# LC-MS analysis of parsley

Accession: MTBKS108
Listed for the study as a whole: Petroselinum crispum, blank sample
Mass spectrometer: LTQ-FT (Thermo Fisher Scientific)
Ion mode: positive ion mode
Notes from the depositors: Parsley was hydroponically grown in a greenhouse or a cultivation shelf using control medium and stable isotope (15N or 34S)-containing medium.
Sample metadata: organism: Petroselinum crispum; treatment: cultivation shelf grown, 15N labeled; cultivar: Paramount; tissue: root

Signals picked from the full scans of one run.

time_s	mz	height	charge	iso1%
2060	665.2281	3.5e5	1	29
2060	683.2524	1.7e5	1	29
2096	357.1591	2.8e5	1	18
2098	667.2435	1.3e6	1	32
2098	685.2689	5.2e5	1	30
2098	684.2699	4.5e5	-	-
2122	665.2280	2.4e5	1	32
2163	485.2221	8.4e5	1	22
2167	611.1600	2.3e5	1	30
2191	641.1705	2.5e5	1	31
2204	771.2690	1.9e5	1	36
2204	753.2433	1.7e5	1	32
2208	595.1651	1.0e6	1	30
2215	365.1849	2.2e5	1	19
2240	420.1860	2.9e5	-	-
2240	421.1833	2.5e5	1	22
2260	521.2010	6.2e5	1	29
2260	727.2070	3.6e5	1	34
2289	381.1332	7.1e5	1	18
2289	557.2365	2.0e5	1	29
2289	556.2380	1.9e5	-	-
2329	697.1597	2.4e5	1	33
2362	715.2580	3.5e5	1	32
2362	714.2602	2.6e5	-	-
2364	679.2222	1.7e6	1	36
2377	571.2224	1.9e5	1	24
2381	491.1905	2.1e6	1	28
2381	527.2261	4.9e5	1	27
2381	526.2278	4.2e5	-	-
2400	459.2117	6.0e5	1	25
2404	801.2793	1.9e5	1	35
2404	373.1277	1.8e5	1	25
2424	813.2081	2.9e5	1	39
2435	413.1073	1.9e5	1	18
2472	553.2263	3.9e5	1	28
2472	552.2280	3.3e5	-	-
2475	373.1124	6.6e5	1	17
2488	491.1753	2.1e5	1	21
2492	498.1964	2.1e5	-	-
2492	499.1948	2.1e5	1	22
